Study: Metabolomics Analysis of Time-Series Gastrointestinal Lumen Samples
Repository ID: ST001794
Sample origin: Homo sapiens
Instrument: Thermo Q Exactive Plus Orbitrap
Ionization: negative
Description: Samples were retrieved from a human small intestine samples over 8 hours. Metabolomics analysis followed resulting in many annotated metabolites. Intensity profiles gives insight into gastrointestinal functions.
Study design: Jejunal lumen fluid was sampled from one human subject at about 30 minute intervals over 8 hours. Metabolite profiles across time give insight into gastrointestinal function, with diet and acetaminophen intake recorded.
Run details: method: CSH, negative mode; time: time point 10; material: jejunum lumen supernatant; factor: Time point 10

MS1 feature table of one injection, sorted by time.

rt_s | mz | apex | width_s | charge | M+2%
67 | 212.1266 | 7.9e5 | 4 | - | -
67 | 210.0581 | 2.0e5 | 39 | - | -
67 | 187.0959 | 2.3e5 | 4 | - | -
68 | 142.9771 | 4.6e5 | 37 | - | -
68 | 526.3123 | 1.4e5 | 3 | - | -
68 | 212.0147 | 1.1e6 | 3 | - | -
68 | 213.1845 | 5.9e5 | 8 | 1 | -
68 | 819.3969 | 5.5e5 | 5 | 1 | -
68 | 588.3280 | 4.1e5 | 5 | - | -
68 | 509.2860 | 3.7e5 | 8 | - | -
68 | 221.1532 | 2.4e5 | 4 | - | -
68 | 447.2941 | 2.2e5 | 4 | - | -
68 | 116.0236 | 1.3e5 | 3 | - | -
68 | 294.1779 | 1.2e5 | 5 | - | -
68 | 549.2813 | 1.1e6 | 4 | 1 | 33
68 | 723.3782 | 9.3e5 | 4 | 1 | 6
68 | 573.3255 | 8.6e5 | 4 | 1 | -
68 | 331.2658 | 7.2e5 | 14 | 1 | -
68 | 740.3683 | 4.2e5 | 4 | 1 | -
68 | 377.2709 | 4.1e5 | 11 | - | -
68 | 139.0053 | 3.7e5 | 10 | - | -
68 | 184.0418 | 3.7e5 | 38 | - | -
68 | 423.2501 | 3.4e5 | 5 | 1 | -
68 | 405.2395 | 3.4e5 | 5 | 1 | -
68 | 234.9741 | 2.8e5 | 50 | - | -
68 | 482.2870 | 2.7e5 | 4 | - | -
68 | 628.3584 | 2.5e5 | 3 | - | -
68 | 617.4032 | 2.4e5 | 5 | 1 | -
68 | 368.2452 | 2.2e5 | 5 | - | -
68 | 279.2316 | 2.1e5 | 6 | - | -
68 | 321.2038 | 2.0e5 | 4 | - | -
68 | 576.3001 | 1.7e5 | 3 | - | -
68 | 212.0995 | 1.6e5 | 8 | - | -
68 | 218.0049 | 1.6e5 | 5 | - | -
68 | 184.3485 | 1.1e5 | 3 | - | -
69 | 212.1326 | 1.0e6 | 6 | - | -
69 | 333.2268 | 7.3e5 | 8 | 1 | -
69 | 250.1435 | 6.0e5 | 3 | - | -
69 | 429.2837 | 2.7e5 | 6 | 1 | -
69 | 304.2094 | 2.0e5 | 10 | - | -
70 | 275.2005 | 4.9e5 | 4 | 1 | -
70 | 211.1323 | 3.2e5 | 5 | - | -
70 | 504.3071 | 2.6e5 | 6 | - | -
70 | 513.3046 | 2.5e5 | 5 | 1 | -
70 | 337.2369 | 1.2e5 | 4 | - | -
70 | 227.1272 | 1.1e5 | 7 | - | -
70 | 564.3282 | 8.0e5 | 4 | 1 | -
70 | 166.0312 | 2.5e5 | 28 | - | -
70 | 554.2997 | 1.3e5 | 2 | - | -
70 | 759.3765 | 1.2e5 | 2 | - | -
70 | 144.5860 | 1.2e5 | 3 | - | -
70 | 369.2627 | 1.2e5 | 5 | - | -
71 | 476.2760 | 9.5e5 | 4 | 1 | -
71 | 212.0580 | 6.6e5 | 85 | - | -
71 | 614.3282 | 5.0e5 | 4 | 1 | -
71 | 660.3472 | 2.1e5 | 4 | - | -
71 | 263.2004 | 2.0e5 | 3 | - | -
71 | 511.3077 | 1.2e5 | 7 | - | -
71 | 381.2304 | 1.1e5 | 3 | - | -
71 | 173.9558 | 4.8e5 | 38 | - | -
71 | 212.0547 | 3.8e5 | 5 | - | -
71 | 137.0257 | 3.1e5 | 9 | - | -
71 | 212.0957 | 2.1e5 | 20 | - | -
71 | 262.0198 | 1.6e5 | 12 | - | -
71 | 116.9327 | 1.3e5 | 7 | - | -
72 | 220.0187 | 1.2e5 | 12 | - | -
72 | 391.2238 | 7.5e5 | 5 | 1 | -
72 | 286.9105 | 5.6e5 | 5 | - | -
72 | 212.1259 | 4.7e5 | 3 | - | -
72 | 369.2389 | 3.7e5 | 29 | - | -
72 | 771.3240 | 2.4e5 | 6 | - | -
72 | 233.9226 | 2.3e5 | 12 | - | -
73 | 325.1828 | 1.9e5 | 6 | - | -
73 | 201.9479 | 1.6e5 | 11 | - | -
73 | 116.9708 | 1.4e5 | 4 | - | -
73 | 204.9400 | 1.2e5 | 6 | - | -
73 | 297.9962 | 1.1e5 | 5 | - | -
73 | 240.8692 | 1.5e5 | 7 | - | -
73 | 396.9289 | 1.1e5 | 7 | - | -
73 | 287.9100 | 1.1e5 | 3 | - | -
74 | 473.2804 | 3.9e5 | 7 | 1 | -
74 | 155.9452 | 3.2e5 | 38 | - | -
74 | 628.3593 | 2.6e5 | 3 | 1 | -
74 | 288.9073 | 2.6e5 | 6 | - | -
74 | 285.1847 | 2.1e5 | 4 | - | -
74 | 254.9596 | 1.8e5 | 5 | - | -
74 | 292.9446 | 1.8e5 | 7 | - | -
74 | 525.3234 | 1.6e5 | 7 | - | -
75 | 215.0031 | 2.7e5 | 19 | - | -
75 | 437.3477 | 2.3e5 | 4 | - | -
75 | 590.3439 | 2.0e5 | 4 | - | -
75 | 200.9483 | 2.0e5 | 10 | - | -
75 | 234.8705 | 1.1e5 | 6 | - | -
75 | 367.2422 | 9.9e5 | 32 | - | -
75 | 497.2864 | 4.7e5 | 5 | 1 | -
75 | 321.2090 | 4.4e5 | 4 | 1 | -
75 | 566.3441 | 3.9e5 | 4 | 1 | -
75 | 435.2397 | 2.1e5 | 3 | - | -
75 | 469.2637 | 1.7e5 | 17 | - | -
75 | 299.2003 | 1.5e5 | 4 | - | -
75 | 713.3936 | 1.1e5 | 2 | - | -
76 | 546.2791 | 2.2e5 | 4 | - | -
76 | 437.2652 | 1.7e5 | 5 | - | -
76 | 212.0198 | 1.0e6 | 2 | - | -
76 | 232.9779 | 4.6e5 | 37 | - | -
77 | 137.0258 | 4.1e5 | 6 | - | -
77 | 480.3071 | 2.7e5 | 4 | - | -
77 | 472.3494 | 1.6e5 | 5 | - | -
77 | 213.1325 | 1.4e5 | 5 | - | -
77 | 325.2159 | 3.4e5 | 4 | 1 | -
77 | 636.3472 | 2.9e5 | 4 | 1 | -
77 | 211.2262 | 1.6e5 | 4 | - | -
77 | 165.0392 | 1.4e5 | 5 | - | -
77 | 622.3318 | 1.2e5 | 2 | - | -
77 | 237.8699 | 1.1e5 | 6 | - | -
77 | 393.2932 | 1.1e5 | 3 | - | -
78 | 540.3283 | 7.5e5 | 4 | 1 | -
78 | 135.0341 | 2.0e5 | 3 | - | -
78 | 452.2767 | 1.5e5 | 3 | - | -
78 | 530.3003 | 1.5e5 | 4 | - | -
78 | 556.3243 | 1.1e5 | 4 | - | -
79 | 471.3456 | 3.9e5 | 5 | - | -
79 | 301.1647 | 1.5e5 | 2 | - | -
79 | 414.8857 | 1.2e5 | 5 | - | -
79 | 220.9550 | 1.1e5 | 5 | - | -
79 | 288.9074 | 2.5e5 | 5 | - | -
79 | 417.2394 | 1.9e5 | 4 | - | -
79 | 292.9448 | 1.9e5 | 4 | - | -
79 | 567.3333 | 1.2e5 | 3 | - | -
79 | 299.0048 | 1.2e5 | 3 | - | -
80 | 212.1325 | 1.1e6 | 4 | 1 | -
80 | 212.0514 | 2.3e5 | 4 | - | -
80 | 116.9707 | 1.4e5 | 2 | - | -
80 | 374.8929 | 1.4e5 | 5 | - | -
80 | 336.9083 | 1.2e5 | 3 | - | -
80 | 314.9263 | 2.6e5 | 12 | - | -
80 | 209.9330 | 1.1e5 | 6 | - | -
81 | 310.9007 | 2.0e5 | 5 | - | -
81 | 435.2403 | 1.2e5 | 2 | - | -
81 | 606.3654 | 1.2e5 | 3 | - | -
81 | 358.9443 | 1.1e5 | 2 | - | -
81 | 158.9737 | 6.6e5 | 54 | - | -
81 | 590.3440 | 1.4e5 | 3 | - | -
82 | 383.2186 | 9.9e5 | 3 | 1 | -
82 | 475.1802 | 7.4e5 | 2 | - | -
82 | 599.3177 | 4.9e5 | 4 | - | -
82 | 337.1927 | 3.1e5 | 2 | - | -
82 | 137.0258 | 2.8e5 | 2 | - | -
82 | 319.2260 | 2.1e5 | 3 | - | -
82 | 657.3440 | 2.0e5 | 2 | - | -
82 | 213.0196 | 1.7e5 | 12 | - | -
83 | 395.1874 | 1.2e6 | 3 | 1 | 36
83 | 817.5441 | 1.2e6 | 3 | 1 | -
83 | 578.3159 | 1.1e6 | 2 | 1 | -
83 | 561.3251 | 1.1e6 | 4 | 1 | -
83 | 397.2032 | 1.0e6 | 3 | 1 | -
83 | 633.4891 | 4.9e5 | 3 | - | -
83 | 603.4396 | 4.8e5 | 2 | - | -
83 | 815.5280 | 4.5e5 | 3 | - | -
83 | 279.2313 | 3.5e5 | 5 | - | -
83 | 257.2263 | 3.5e5 | 3 | - | -
83 | 283.1088 | 2.6e5 | 3 | - | -
83 | 525.3004 | 2.4e5 | 5 | - | -
83 | 369.2029 | 2.4e5 | 3 | - | -
83 | 282.2505 | 2.1e5 | 5 | - | -
83 | 211.2264 | 2.1e5 | 4 | - | -
83 | 653.3727 | 2.0e5 | 3 | - | -
83 | 313.2160 | 2.0e5 | 3 | - | -
83 | 558.3261 | 1.5e5 | 3 | - | -
83 | 143.8354 | 1.1e5 | 2 | - | -
83 | 713.3941 | 5.1e5 | 5 | 1 | -
83 | 486.2659 | 4.5e5 | 2 | - | -
83 | 215.0809 | 1.5e5 | 2 | - | -
84 | 205.1582 | 8.3e5 | 4 | 1 | -
84 | 143.1060 | 2.2e5 | 5 | - | -
85 | 636.3469 | 8.8e5 | 5 | 1 | -
85 | 739.4094 | 8.4e5 | 4 | 1 | -
85 | 524.2971 | 7.6e5 | 7 | - | -
85 | 554.5817 | 7.0e5 | 3 | - | -
85 | 212.0205 | 6.4e5 | 3 | - | -
85 | 554.1183 | 3.8e5 | 3 | - | -
85 | 554.0928 | 3.7e5 | 3 | - | -
85 | 679.3888 | 2.9e5 | 4 | - | -
85 | 1545.0039 | 2.7e5 | 2 | 1 | -
85 | 138.5892 | 9.0e5 | 4 | - | -
85 | 299.2576 | 6.4e5 | 4 | - | -
85 | 138.8366 | 4.6e5 | 4 | - | -
85 | 556.3248 | 4.4e5 | 3 | 1 | -
85 | 530.2995 | 4.0e5 | 6 | 1 | 25
85 | 1035.6594 | 3.5e5 | 3 | - | -
85 | 138.8400 | 2.6e5 | 4 | - | -
85 | 358.1497 | 2.1e5 | 9 | - | -
86 | 135.0342 | 2.5e5 | 6 | - | -
86 | 566.3438 | 5.2e5 | 4 | - | -
86 | 425.2194 | 2.8e5 | 3 | - | -
86 | 1075.6894 | 2.3e5 | 3 | - | -
86 | 125.0954 | 1.9e5 | 2 | - | -
86 | 304.2127 | 2.9e5 | 4 | - | -
87 | 471.3304 | 7.2e5 | 4 | 1 | -
87 | 478.2912 | 3.3e5 | 2 | - | -
